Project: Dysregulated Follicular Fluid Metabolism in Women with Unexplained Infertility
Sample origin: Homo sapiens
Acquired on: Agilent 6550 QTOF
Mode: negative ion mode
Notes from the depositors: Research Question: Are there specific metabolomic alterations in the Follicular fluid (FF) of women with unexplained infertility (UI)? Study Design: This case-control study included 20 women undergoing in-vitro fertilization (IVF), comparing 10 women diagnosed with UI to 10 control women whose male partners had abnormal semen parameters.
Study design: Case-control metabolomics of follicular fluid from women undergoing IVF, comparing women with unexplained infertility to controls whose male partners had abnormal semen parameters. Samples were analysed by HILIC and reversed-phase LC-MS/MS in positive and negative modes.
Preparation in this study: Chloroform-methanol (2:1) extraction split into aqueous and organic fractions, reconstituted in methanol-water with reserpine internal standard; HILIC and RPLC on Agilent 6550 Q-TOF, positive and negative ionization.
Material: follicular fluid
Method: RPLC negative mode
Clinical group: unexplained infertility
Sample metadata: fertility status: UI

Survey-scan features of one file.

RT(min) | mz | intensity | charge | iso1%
1.29 | 237.089 | 4.4e4 | 1 | 9
1.29 | 164.834 | 2.5e4 | 1 | 3
1.29 | 295.048 | 1.7e4 | 1 | 10
1.29 | 158.845 | 5.0e3 | - | -
1.29 | 353.005 | 3.0e3 | - | -
1.49 | 179.055 | 8.6e3 | - | -
1.49 | 245.091 | 4.7e3 | 1 | 20
1.50 | 245.052 | 2.7e3 | 1 | 15
1.62 | 199.802 | 6.5e4 | - | -
2.04 | 198.806 | 3.4e3 | - | -
2.06 | 242.077 | 8.0e3 | 1 | 8
2.07 | 195.809 | 1.2e5 | - | -
2.09 | 197.806 | 1.5e5 | - | -
2.09 | 196.809 | 2.8e3 | - | -
2.11 | 201.799 | 1.4e4 | - | -
2.12 | 193.813 | 6.5e3 | - | -
2.61 | 116.926 | 3.0e3 | - | -
3.19 | 142.064 | 1.5e4 | - | -
3.21 | 186.053 | 4.0e3 | 1 | 16
4.72 | 397.173 | 9.2e3 | - | -
4.73 | 399.173 | 3.0e3 | - | -
4.82 | 221.841 | 2.6e3 | - | -
5.12 | 172.839 | 6.6e3 | - | -
5.14 | 219.842 | 3.2e3 | - | -
5.14 | 395.159 | 3.1e3 | - | -
5.19 | 383.147 | 5.1e3 | - | -
5.39 | 174.836 | 6.6e3 | 1 | 15
5.52 | 374.216 | 5.4e3 | 1 | 22
5.54 | 421.136 | 4.7e3 | - | -
5.60 | 154.895 | 2.8e3 | - | -
5.60 | 280.058 | 2.5e3 | - | -
5.64 | 219.842 | 3.0e3 | - | -
5.69 | 349.107 | 2.9e3 | - | -
5.78 | 293.171 | 3.9e3 | 1 | 18
5.93 | 742.404 | 2.5e3 | - | -
5.94 | 425.111 | 4.7e3 | 1 | 26
5.94 | 489.236 | 4.2e3 | 1 | 32
5.96 | 410.217 | 8.9e4 | 1 | 23
5.96 | 374.239 | 2.1e4 | 1 | 26
5.96 | 420.245 | 5.3e3 | 1 | 28
5.98 | 413.201 | 6.8e3 | - | -
5.99 | 368.156 | 2.1e4 | - | -
6.08 | 367.154 | 1.0e5 | - | -
6.15 | 487.298 | 6.2e3 | 1 | 37
6.22 | 365.182 | 2.7e3 | 1 | 30
6.27 | 345.201 | 4.7e3 | 1 | 29
6.33 | 497.260 | 4.8e3 | 1 | 29
6.40 | 369.169 | 9.9e4 | 1 | 19
6.42 | 427.126 | 5.5e3 | - | -
6.47 | 371.167 | 5.5e3 | 1 | 25
6.60 | 415.206 | 3.1e3 | - | -
6.69 | 421.149 | 7.4e3 | - | -
6.73 | 415.208 | 3.7e3 | 1 | 22
6.73 | 423.147 | 2.8e3 | 1 | 24
6.80 | 385.196 | 3.0e3 | - | -
6.80 | 154.892 | 2.7e3 | - | -
6.82 | 150.882 | 2.7e3 | - | -
6.84 | 130.886 | 3.5e3 | - | -
6.84 | 128.889 | 3.2e3 | - | -
6.87 | 427.210 | 4.5e3 | 1 | 33
6.87 | 134.891 | 2.6e3 | - | -
6.91 | 483.268 | 3.3e3 | - | -
6.92 | 481.264 | 5.0e3 | - | -
6.96 | 144.867 | 8.4e3 | - | -
7.03 | 474.232 | 3.1e3 | - | -
7.07 | 447.127 | 2.8e3 | - | -
7.11 | 479.249 | 3.5e3 | - | -
7.11 | 424.241 | 3.2e3 | 1 | 22
7.15 | 643.235 | 3.6e4 | 1 | 33
7.15 | 487.292 | 6.3e3 | 1 | 29
7.20 | 146.864 | 7.4e3 | - | -
7.29 | 469.290 | 4.0e3 | 1 | 32
7.33 | 486.283 | 6.3e3 | - | -
7.33 | 148.861 | 3.0e3 | - | -
7.39 | 443.247 | 3.5e3 | - | -
7.41 | 154.892 | 2.9e3 | - | -
7.42 | 483.281 | 5.8e4 | 1 | 29
7.42 | 395.183 | 2.3e4 | 1 | 25
7.42 | 485.287 | 2.2e4 | - | -
7.47 | 448.300 | 2.6e4 | 1 | 28
7.47 | 397.198 | 2.4e4 | - | -
7.47 | 496.293 | 4.0e3 | - | -
7.47 | 506.258 | 2.7e3 | 1 | 31
7.51 | 399.212 | 1.3e4 | 1 | 23
7.51 | 546.288 | 6.6e3 | 1 | 29
7.61 | 398.201 | 6.2e3 | - | -
7.62 | 498.279 | 3.7e3 | - | -
7.62 | 465.260 | 3.4e3 | - | -
7.67 | 481.266 | 1.7e4 | 1 | 28
7.86 | 443.271 | 7.3e3 | - | -
7.86 | 174.834 | 3.4e3 | - | -
7.91 | 333.110 | 2.7e3 | - | -
7.96 | 449.247 | 7.5e3 | - | -
7.96 | 465.265 | 2.6e3 | 1 | 47
7.99 | 265.143 | 4.2e4 | - | -
8.01 | 293.206 | 1.4e4 | 1 | 23
8.01 | 284.217 | 4.6e3 | - | -
8.06 | 266.145 | 5.7e3 | - | -
8.11 | 502.265 | 1.9e5 | 1 | 20
8.11 | 452.272 | 1.4e5 | 1 | 20
8.11 | 560.221 | 7.2e3 | 1 | 28
8.11 | 969.561 | 4.6e3 | 1 | 51
8.16 | 512.291 | 1.2e4 | 1 | 30
8.16 | 227.197 | 5.0e3 | 1 | 21
8.16 | 764.443 | 4.0e3 | 1 | 41
8.19 | 297.148 | 1.5e5 | 1 | 17
8.19 | 450.253 | 6.6e3 | - | -
8.19 | 355.106 | 4.7e3 | 1 | 22
8.23 | 309.163 | 1.1e4 | 1 | 17
8.23 | 383.250 | 2.7e3 | - | -
8.30 | 586.236 | 7.1e3 | 1 | 25
8.30 | 995.576 | 6.3e3 | 1 | 48
8.30 | 546.286 | 6.1e3 | 1 | 38
8.30 | 790.459 | 3.3e3 | 1 | 44
8.30 | 496.293 | 2.8e3 | - | -
8.30 | 778.456 | 2.5e3 | 1 | 49
8.37 | 528.281 | 2.1e5 | 1 | 24
8.37 | 478.287 | 1.3e5 | 1 | 21
8.37 | 538.306 | 1.4e4 | 1 | 30
8.37 | 552.278 | 1.3e4 | 1 | 30
8.37 | 576.276 | 8.8e3 | 1 | 28
8.37 | 253.212 | 5.4e3 | - | -
8.37 | 353.192 | 5.1e3 | - | -
8.37 | 295.221 | 4.5e3 | 1 | 23
8.37 | 469.281 | 2.8e3 | - | -
8.42 | 516.278 | 3.0e4 | 1 | 27
8.42 | 466.286 | 2.5e4 | 1 | 45
8.42 | 431.308 | 1.9e4 | 1 | 31
8.42 | 397.269 | 8.9e3 | 1 | 37
8.42 | 804.475 | 4.2e3 | 1 | 46
8.42 | 816.473 | 2.9e3 | - | -
8.42 | 395.254 | 2.8e3 | 1 | 29
8.50 | 311.164 | 2.5e5 | 1 | 16
8.50 | 476.271 | 6.4e4 | 1 | 25
8.50 | 500.271 | 4.0e4 | 1 | 27
8.50 | 612.252 | 8.6e3 | 1 | 28
8.50 | 323.164 | 3.4e3 | - | -
8.50 | 636.247 | 3.1e3 | 1 | 42
8.50 | 441.252 | 2.8e3 | - | -
8.56 | 554.296 | 5.5e5 | 1 | 27
8.56 | 504.303 | 3.4e5 | 1 | 24
8.56 | 578.295 | 1.9e5 | 1 | 27
8.56 | 279.227 | 1.6e4 | 1 | 19
8.56 | 830.489 | 1.1e4 | 1 | 46
8.56 | 995.596 | 8.9e3 | 1 | 52
8.56 | 854.489 | 4.3e3 | 1 | 54
8.65 | 564.323 | 6.4e4 | 1 | 28
8.65 | 602.294 | 3.2e4 | 1 | 28
8.65 | 524.270 | 2.4e4 | 1 | 31
8.65 | 552.299 | 1.7e4 | 1 | 31
8.65 | 971.599 | 8.2e3 | 1 | 58
8.70 | 619.280 | 2.1e4 | 1 | 26
8.70 | 806.492 | 1.9e4 | 1 | 41
8.70 | 595.280 | 9.9e3 | 1 | 32
8.70 | 947.600 | 8.9e3 | 1 | 52
8.70 | 465.277 | 6.2e3 | - | -
8.70 | 319.221 | 4.9e3 | - | -
8.77 | 271.223 | 3.9e4 | 1 | 17
8.77 | 321.226 | 2.2e4 | - | -
8.82 | 255.228 | 5.5e4 | 1 | 17
8.82 | 297.237 | 1.7e4 | 1 | 19
8.82 | 345.235 | 4.0e3 | - | -
8.93 | 526.285 | 6.1e3 | - | -
8.98 | 530.295 | 1.7e6 | 1 | 26
8.98 | 480.303 | 1.3e6 | 1 | 24
8.98 | 540.324 | 3.8e5 | 1 | 25
8.98 | 293.173 | 1.1e4 | 1 | 17
8.98 | 621.291 | 3.2e3 | 1 | 40
8.98 | 365.259 | 3.2e3 | - | -
9.06 | 347.253 | 8.0e4 | 1 | 21
9.06 | 580.307 | 4.2e4 | 1 | 29
9.06 | 323.252 | 2.6e4 | 1 | 20
9.06 | 820.507 | 1.9e4 | 1 | 46
9.06 | 436.275 | 1.3e4 | - | -
9.06 | 383.229 | 9.0e3 | 1 | 31
9.06 | 590.336 | 6.9e3 | 1 | 35
9.06 | 483.294 | 6.2e3 | - | -
9.06 | 973.612 | 4.3e3 | 1 | 61
9.12 | 325.179 | 1.8e5 | 1 | 19
9.12 | 433.229 | 6.0e3 | 1 | 32
9.12 | 597.294 | 4.0e3 | - | -
9.12 | 359.226 | 3.5e3 | - | -
9.23 | 566.338 | 4.4e4 | 1 | 30
9.23 | 604.302 | 9.2e3 | 1 | 31
9.23 | 303.226 | 7.5e3 | 1 | 25
9.23 | 457.229 | 4.6e3 | 1 | 36
9.23 | 462.290 | 4.3e3 | - | -
9.23 | 337.195 | 3.7e3 | - | -
9.23 | 846.521 | 3.6e3 | - | -
9.27 | 556.310 | 3.3e5 | 1 | 25
9.27 | 506.318 | 1.8e5 | 1 | 24
9.27 | 514.298 | 2.0e4 | 1 | 27
9.27 | 327.227 | 1.0e4 | 1 | 24
9.27 | 588.252 | 9.8e3 | 1 | 30
9.27 | 834.521 | 8.4e3 | 1 | 43
9.27 | 479.278 | 7.0e3 | - | -
9.27 | 415.314 | 4.6e3 | - | -
9.27 | 524.321 | 3.9e3 | 1 | 43
9.36 | 544.310 | 3.6e4 | 1 | 27
9.36 | 516.310 | 2.8e4 | 1 | 26
9.36 | 466.321 | 2.2e4 | - | -
9.36 | 542.327 | 2.2e4 | 1 | 27
9.36 | 464.308 | 2.1e4 | - | -
9.36 | 494.316 | 1.9e4 | 1 | 31
9.36 | 606.319 | 1.1e4 | - | -
9.36 | 975.628 | 8.3e3 | 1 | 52
9.36 | 583.316 | 5.8e3 | - | -
9.36 | 409.231 | 4.0e3 | - | -
9.36 | 614.266 | 3.9e3 | - | -
9.36 | 305.240 | 2.8e3 | - | -
9.36 | 479.331 | 2.8e3 | - | -
9.36 | 409.289 | 2.7e3 | - | -
9.41 | 339.194 | 1.7e5 | 1 | 18
9.41 | 299.252 | 1.9e4 | 1 | 17
9.41 | 391.275 | 1.3e4 | 1 | 35
9.41 | 492.336 | 1.3e4 | - | -
9.41 | 584.321 | 5.6e3 | - | -
9.41 | 461.317 | 4.8e3 | - | -
9.41 | 493.330 | 4.2e3 | - | -
9.41 | 373.266 | 3.9e3 | - | -
9.41 | 439.220 | 3.8e3 | - | -
9.41 | 608.320 | 3.5e3 | 1 | 32
9.41 | 435.306 | 3.1e3 | - | -
9.41 | 538.258 | 2.8e3 | - | -
9.41 | 435.243 | 2.7e3 | - | -
9.49 | 281.242 | 1.7e4 | 1 | 20
9.49 | 437.318 | 6.2e3 | - | -
9.49 | 329.241 | 5.8e3 | 1 | 25
9.49 | 463.219 | 5.7e3 | - | -
9.49 | 848.535 | 3.7e3 | 1 | 55
9.49 | 353.206 | 2.9e3 | - | -
9.49 | 369.165 | 2.9e3 | - | -
9.55 | 483.342 | 5.5e3 | - | -
9.55 | 375.279 | 3.7e3 | - | -
9.63 | 862.551 | 8.9e3 | 1 | 43
9.63 | 437.313 | 5.5e3 | - | -
9.69 | 283.258 | 4.6e4 | 1 | 19
9.69 | 367.225 | 3.0e3 | - | -
9.74 | 558.325 | 1.9e6 | 1 | 26
9.74 | 508.334 | 1.0e6 | 1 | 27
9.74 | 568.355 | 2.8e5 | 1 | 25
9.74 | 463.333 | 1.8e4 | - | -
9.74 | 489.348 | 1.4e4 | 1 | 31
9.74 | 391.219 | 9.2e3 | 1 | 22
9.74 | 331.256 | 6.1e3 | - | -
9.74 | 451.330 | 3.8e3 | 1 | 35
9.74 | 626.310 | 2.7e3 | - | -
9.80 | 584.336 | 8.9e3 | 1 | 43
9.80 | 419.307 | 5.9e3 | - | -
9.80 | 534.346 | 4.5e3 | - | -
9.80 | 417.229 | 3.3e3 | - | -
9.86 | 616.282 | 2.3e4 | 1 | 27
9.86 | 465.346 | 1.9e4 | - | -
9.86 | 475.342 | 9.4e3 | 1 | 28
9.86 | 421.324 | 9.2e3 | 1 | 25
9.86 | 653.289 | 6.2e3 | - | -
9.86 | 485.355 | 3.7e3 | - | -
9.96 | 467.364 | 3.9e4 | 1 | 30
9.96 | 357.272 | 2.1e4 | 1 | 25
9.96 | 393.249 | 9.5e3 | 1 | 29
10.01 | 671.259 | 2.1e5 | 1 | 30
10.01 | 445.325 | 8.3e4 | 1 | 27
10.01 | 537.406 | 5.8e4 | 1 | 29
10.01 | 441.385 | 4.1e4 | 1 | 25
10.01 | 477.360 | 1.9e4 | 1 | 28
10.01 | 572.340 | 6.6e3 | - | -
10.01 | 681.284 | 6.3e3 | - | -
10.01 | 427.369 | 4.1e3 | - | -
10.01 | 546.343 | 3.8e3 | - | -
10.01 | 116.992 | 3.5e3 | - | -
10.01 | 427.318 | 3.0e3 | - | -
10.01 | 485.277 | 3.0e3 | - | -
10.08 | 539.422 | 9.7e4 | 1 | 32
10.08 | 473.277 | 7.1e4 | 1 | 27
10.08 | 491.364 | 2.6e4 | - | -
10.08 | 448.344 | 1.2e4 | - | -
10.08 | 425.354 | 1.2e4 | 1 | 33
10.08 | 397.359 | 1.2e4 | - | -
10.08 | 535.385 | 9.9e3 | - | -
10.08 | 492.353 | 8.7e3 | - | -
10.08 | 533.373 | 6.3e3 | - | -
10.08 | 409.356 | 5.7e3 | - | -
10.08 | 457.334 | 5.6e3 | - | -
10.08 | 436.338 | 2.6e3 | - | -
10.14 | 517.380 | 4.3e4 | 1 | 32
10.14 | 493.380 | 4.1e4 | - | -
10.14 | 519.395 | 3.5e4 | 1 | 29
10.14 | 449.353 | 3.5e4 | 1 | 24
10.14 | 419.249 | 1.3e4 | 1 | 23
10.14 | 164.832 | 9.9e3 | - | -
10.14 | 459.344 | 6.8e3 | - | -
10.14 | 563.413 | 6.1e3 | - | -
10.14 | 515.361 | 5.9e3 | - | -
10.14 | 536.368 | 5.2e3 | - | -
10.14 | 437.349 | 4.3e3 | - | -
10.14 | 588.353 | 4.1e3 | - | -
10.14 | 471.330 | 4.0e3 | - | -
10.22 | 495.394 | 3.3e4 | 1 | 30
10.22 | 545.410 | 2.5e4 | 1 | 34
10.22 | 411.375 | 2.0e4 | 1 | 25
10.22 | 451.367 | 9.1e3 | 1 | 26
10.22 | 609.456 | 5.6e3 | - | -
10.22 | 385.302 | 4.6e3 | - | -
10.22 | 607.440 | 4.3e3 | - | -
10.22 | 557.384 | 4.0e3 | - | -
10.22 | 527.411 | 3.9e3 | - | -
10.22 | 469.332 | 3.9e3 | - | -
10.22 | 679.445 | 3.5e3 | - | -
10.22 | 635.281 | 3.3e3 | - | -
10.22 | 555.370 | 2.5e3 | - | -
10.29 | 593.469 | 2.2e5 | 1 | 35
10.29 | 521.411 | 6.1e4 | 1 | 32
10.29 | 591.451 | 5.3e4 | 1 | 35
10.29 | 160.838 | 3.3e4 | - | -
10.29 | 162.835 | 3.1e4 | - | -
10.29 | 567.452 | 2.7e4 | 1 | 35
10.29 | 565.433 | 1.1e4 | 1 | 36
10.29 | 589.432 | 1.1e4 | 1 | 37
10.29 | 615.445 | 8.9e3 | 1 | 37
10.29 | 543.390 | 3.7e3 | - | -
10.29 | 653.428 | 3.1e3 | - | -
10.36 | 595.485 | 3.1e5 | 1 | 34
10.36 | 666.050 | 1.0e5 | 1 | 42
10.36 | 501.385 | 2.6e4 | 1 | 33
10.36 | 547.425 | 1.6e4 | 1 | 38
10.36 | 503.398 | 1.5e4 | 1 | 33
10.36 | 618.464 | 5.0e3 | - | -
10.36 | 193.811 | 4.8e3 | - | -
10.36 | 664.051 | 4.2e3 | - | -
10.36 | 605.468 | 3.2e3 | - | -
10.36 | 669.034 | 2.6e3 | - | -
10.44 | 573.443 | 6.9e4 | 1 | 35
10.44 | 199.800 | 4.6e4 | - | -
10.44 | 549.442 | 4.5e4 | 1 | 32
10.44 | 201.797 | 9.8e3 | - | -
10.44 | 571.426 | 9.1e3 | - | -
10.44 | 613.434 | 3.9e3 | - | -
10.44 | 587.421 | 3.5e3 | - | -
10.52 | 197.804 | 1.1e5 | - | -
10.52 | 575.458 | 9.6e4 | 1 | 34
10.52 | 195.807 | 8.2e4 | - | -
10.52 | 569.465 | 2.4e4 | 1 | 32
10.52 | 529.414 | 1.2e4 | 1 | 37
10.52 | 681.457 | 5.1e3 | - | -
10.52 | 625.492 | 2.9e3 | - | -
10.60 | 577.471 | 5.1e4 | 1 | 33
10.60 | 551.457 | 4.2e4 | 1 | 31
10.60 | 734.521 | 1.3e4 | - | -
10.60 | 707.477 | 1.2e4 | 1 | 45
10.60 | 531.429 | 8.8e3 | - | -
10.60 | 657.484 | 3.9e3 | - | -
10.60 | 897.572 | 3.5e3 | - | -
10.60 | 506.322 | 2.5e3 | - | -
10.68 | 709.495 | 9.7e4 | 1 | 34
10.68 | 659.502 | 2.0e4 | 1 | 38
10.76 | 735.511 | 1.8e5 | 1 | 39
10.76 | 557.448 | 1.2e5 | 1 | 35
10.76 | 559.461 | 4.7e4 | 1 | 32
10.76 | 685.517 | 2.8e4 | - | -
10.76 | 611.512 | 2.6e4 | 1 | 40
10.76 | 647.488 | 1.8e4 | - | -
10.76 | 609.496 | 1.0e4 | 1 | 39
10.76 | 465.294 | 1.0e4 | 1 | 32
10.76 | 671.484 | 6.7e3 | 1 | 42
10.76 | 535.460 | 3.1e3 | - | -
10.85 | 737.525 | 3.2e5 | 1 | 42
10.85 | 687.533 | 4.3e4 | 1 | 38
10.85 | 571.486 | 4.2e4 | - | -
10.85 | 762.496 | 2.0e4 | - | -
10.85 | 714.495 | 1.4e4 | 1 | 48
10.85 | 561.475 | 1.3e4 | - | -
10.85 | 637.526 | 7.4e3 | - | -
10.85 | 649.486 | 6.3e3 | - | -
10.85 | 509.321 | 5.7e3 | - | -
10.85 | 674.500 | 3.4e3 | - | -
10.92 | 769.506 | 3.9e4 | 1 | 45
10.92 | 599.517 | 3.7e4 | 1 | 36
10.92 | 723.509 | 3.1e4 | 1 | 54
10.92 | 764.506 | 1.6e4 | - | -
10.92 | 719.492 | 1.1e4 | 1 | 45
10.92 | 807.491 | 5.7e3 | 1 | 66
10.92 | 814.502 | 5.5e3 | 1 | 56
10.92 | 698.497 | 4.9e3 | 1 | 50
10.92 | 788.496 | 3.7e3 | - | -
11.00 | 745.508 | 1.2e5 | 1 | 54
11.00 | 747.520 | 1.0e5 | 1 | 55
11.00 | 857.506 | 4.0e4 | 1 | 47
11.00 | 833.507 | 3.9e4 | 1 | 42
11.00 | 722.503 | 2.5e4 | - | -
11.00 | 883.519 | 7.4e3 | 1 | 50
11.00 | 716.506 | 5.1e3 | - | -
11.00 | 881.505 | 4.1e3 | 1 | 52
11.00 | 651.462 | 4.1e3 | - | -
11.00 | 717.500 | 2.6e3 | - | -
11.07 | 766.524 | 4.0e4 | 1 | 44
11.07 | 742.526 | 2.9e4 | 1 | 44
11.07 | 721.503 | 2.7e4 | - | -
11.07 | 818.616 | 2.1e4 | 1 | 43
11.07 | 835.521 | 2.0e4 | 1 | 45
11.07 | 774.527 | 9.1e3 | - | -
